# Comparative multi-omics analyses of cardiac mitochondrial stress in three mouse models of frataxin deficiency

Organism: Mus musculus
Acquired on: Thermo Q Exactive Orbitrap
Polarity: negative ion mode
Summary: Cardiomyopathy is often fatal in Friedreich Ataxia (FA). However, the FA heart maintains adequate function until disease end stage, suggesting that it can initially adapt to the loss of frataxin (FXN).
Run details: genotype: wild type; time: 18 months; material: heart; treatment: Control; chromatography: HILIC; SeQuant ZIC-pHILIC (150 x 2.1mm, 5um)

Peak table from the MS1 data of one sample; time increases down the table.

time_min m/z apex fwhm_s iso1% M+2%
11.12 688.172 1.4e5 17 34 -
11.12 281.027 9.0e4 17 - -
11.12 157.087 8.0e4 453 - -
11.12 153.019 7.5e4 65 - -
11.12 77.128 7.0e4 6 - -
11.12 445.110 5.4e4 8 - -
11.12 216.013 5.1e4 40 - -
11.12 296.082 3.8e4 16 - -
11.12 446.982 3.8e4 11 - -
11.12 546.065 3.6e4 14 - -
11.12 512.103 2.9e4 12 - -
11.14 116.072 3.7e5 48 - -
11.14 114.020 2.3e5 6 - -
11.14 444.033 1.6e5 14 - -
11.14 346.231 1.2e5 13 - -
11.14 502.038 7.5e4 9 - -
11.14 187.098 4.7e4 50 - -
11.14 212.980 3.7e4 7 - -
11.14 205.072 3.3e4 30 - -
11.16 78.957 3.3e5 9 - -
11.16 168.005 2.9e5 4 - -
11.16 124.991 1.1e5 4 - -
11.16 179.997 9.5e4 22 - -
11.16 818.135 9.0e4 4 - -
11.16 146.065 7.8e4 5 - -
11.16 368.038 6.2e4 5 - -
11.16 185.082 5.6e4 18 - -
11.16 409.051 4.8e4 12 - -
11.18 78.958 3.7e5 9 - -
11.18 556.093 2.8e5 13 19 -
11.18 130.087 2.7e5 418 - -
11.18 77.128 9.3e4 7 - -
11.18 127.004 7.9e4 11 - -
11.18 418.560 7.8e4 13 45 -
11.18 332.045 7.7e4 17 - -
11.18 443.039 6.7e4 11 - -
11.18 382.033 5.9e4 20 - -
11.18 146.013 5.4e4 19 - -
11.18 429.049 4.0e4 13 - -
11.20 299.038 3.7e5 12 - -
11.20 633.124 2.6e5 12 23 -
11.20 77.015 2.0e5 11 - -
11.20 445.981 1.7e5 14 - -
11.20 78.959 1.1e5 9 - -
11.20 401.130 7.0e4 22 - -
11.20 508.072 6.9e4 9 - -
11.20 526.083 6.3e4 12 - -
11.20 249.055 5.7e4 8 - -
11.20 299.053 5.6e4 7 - -
11.20 301.034 5.5e4 9 - -
11.22 876.185 2.8e5 9 27 -
11.22 420.549 1.8e5 12 - -
11.22 542.114 1.6e5 12 - -
11.22 346.021 1.4e5 12 - -
11.22 361.067 7.6e4 24 - -
11.22 141.019 6.3e4 9 - -
11.22 391.021 4.7e4 23 - -
11.22 486.043 4.2e4 9 - -
11.22 428.047 3.2e4 11 - -
11.24 78.957 1.5e5 5 - -
11.24 218.035 1.4e5 11 - -
11.24 122.985 6.2e4 11 - -
11.24 228.064 5.0e4 8 - -
11.24 150.020 4.7e4 54 - -
11.24 220.033 3.9e4 11 - -
11.24 149.024 3.4e4 14 - -
11.24 383.048 3.0e4 10 - -
11.26 270.102 2.9e5 31 - -
11.26 307.067 1.8e5 7 - -
11.26 341.109 1.3e5 22 - -
11.26 263.035 6.6e4 46 - -
11.26 176.046 4.1e4 8 - -
11.26 495.044 4.1e4 7 - -
11.26 150.056 3.8e4 23 - -
11.26 898.167 3.6e4 6 - -
11.26 161.036 3.5e4 13 - -
11.26 202.026 3.3e4 13 - -
11.28 285.022 8.3e4 10 - -
11.28 297.076 6.6e4 12 - -
11.28 421.051 4.9e4 8 - -
11.28 136.033 3.3e4 14 - -
11.28 177.048 2.7e4 10 - -
11.28 301.966 2.6e4 14 - -
11.30 671.157 1.7e5 11 25 -
11.30 72.574 9.1e4 10 - -
11.30 190.015 5.5e4 20 - -
11.30 418.093 4.1e4 8 - -
11.30 72.573 3.9e4 12 - -
11.30 205.035 3.1e4 14 - -
11.30 362.050 2.9e4 11 - -
11.32 243.098 1.1e5 12 - -
11.32 489.143 8.7e4 11 - -
11.32 836.206 7.5e4 6 - -
11.32 116.934 7.2e4 16 - -
11.32 89.022 2.9e4 7 - -
11.32 462.059 2.8e4 10 - -
11.34 99.006 1.2e5 21 - -
11.34 960.223 7.7e4 8 - -
11.34 241.012 6.3e4 7 - -
11.34 499.107 4.4e4 8 - -
11.34 548.096 4.4e4 8 - -
11.34 134.895 3.3e4 12 - -
11.34 226.996 3.2e4 7 - -
11.34 125.047 2.5e4 13 - -
11.36 116.072 3.3e5 10 - -
11.36 423.030 2.0e5 17 - -
11.36 675.121 1.5e5 14 - -
11.36 268.086 1.1e5 12 - -
11.36 123.902 1.1e5 42 - -
11.36 516.115 6.9e4 7 - -
11.36 254.078 3.4e4 12 - -
11.36 300.030 3.0e4 7 - -
11.36 344.032 3.0e4 11 - -
11.36 182.046 2.5e4 10 - -
11.38 631.177 1.7e5 8 34 -
11.38 338.066 1.7e5 21 13 -
11.38 297.022 1.5e5 13 23 -
11.38 114.936 1.3e5 130 - -
11.38 203.056 5.8e4 11 - -
11.38 796.226 5.1e4 7 - -
11.38 404.054 5.1e4 11 - -
11.38 125.900 4.7e4 16 - -
11.38 942.225 3.3e4 5 - -
11.38 182.009 3.0e4 21 - -
11.38 166.051 2.7e4 10 - -
11.38 170.057 2.6e4 8 - -
11.38 152.072 2.6e4 23 - -
11.40 272.089 3.1e5 12 11 -
11.40 498.104 2.4e5 11 - -
11.40 233.030 1.9e5 14 - -
11.40 76.521 1.3e5 11 - -
11.40 982.205 6.0e4 8 51 -
11.40 320.056 5.3e4 15 - -
11.40 294.993 5.2e4 11 - -
11.40 403.060 4.7e4 12 - -
11.40 588.111 4.3e4 5 - -
11.40 406.002 4.1e4 10 - -
11.40 517.164 3.4e4 8 - -
11.40 138.056 2.6e4 10 - -
11.42 635.143 3.6e5 8 23 10
11.42 304.061 2.3e5 17 - -
11.42 299.025 9.9e4 10 - -
11.42 657.125 8.5e4 7 - -
11.42 288.066 8.3e4 12 - -
11.42 377.002 7.3e4 8 - -
11.42 280.103 6.6e4 10 - -
11.42 271.105 3.5e4 13 - -
11.42 210.034 2.7e4 11 - -
11.44 321.087 2.7e5 19 - -
11.44 356.059 2.2e5 13 - -
11.44 306.041 1.2e5 14 - -
11.44 106.005 1.1e5 115 - -
11.44 281.027 9.7e4 7 - -
11.44 302.045 8.5e4 11 - -
11.44 559.139 8.2e4 7 - -
11.44 199.170 5.4e4 72 - -
11.44 494.112 4.9e4 14 - -
11.44 676.124 4.6e4 12 - -
11.44 115.076 4.2e4 16 - -
11.44 204.005 3.7e4 6 - -
11.44 359.121 3.2e4 8 - -
11.44 343.126 3.1e4 17 - -
11.46 475.112 2.1e5 8 19 -
11.46 156.001 8.3e4 72 - -
11.46 309.040 5.7e4 25 - -
11.46 89.022 3.6e4 49 - -
11.46 477.088 3.4e4 5 - -
11.46 334.071 3.4e4 11 - -
11.46 139.999 3.3e4 16 - -
11.46 326.082 3.0e4 8 - -
11.48 111.009 2.9e5 8 - -
11.48 146.034 2.2e5 9 - -
11.48 320.011 1.1e5 15 - -
11.48 388.099 6.7e4 9 - -
11.48 193.035 5.6e4 19 - -
11.48 211.001 5.1e4 15 - -
11.48 119.039 3.6e4 17 - -
11.50 493.109 2.6e5 12 - -
11.50 497.094 1.3e5 13 - -
11.50 74.025 9.7e4 42 - -
11.50 329.112 8.5e4 11 - -
11.50 183.971 7.2e4 14 - -
11.50 453.136 7.0e4 7 - -
11.50 156.998 6.2e4 12 - -
11.50 286.068 2.6e4 7 - -
11.52 168.028 3.8e5 13 - -
11.52 228.049 3.6e5 13 - -
11.52 304.079 2.4e5 12 20 -
11.52 245.971 1.4e5 12 - -
11.52 87.045 1.2e5 9 - -
11.52 343.091 1.0e5 8 - -
11.52 293.043 1.0e5 12 - -
11.52 145.619 9.8e4 8 - -
11.52 100.040 7.8e4 6 - -
11.52 335.055 7.2e4 6 - -
11.52 172.062 5.9e4 17 - -
11.52 484.116 5.7e4 11 - -
11.54 515.091 2.0e5 12 10 -
11.54 317.057 1.3e5 11 - -
11.54 650.214 9.9e4 8 - -
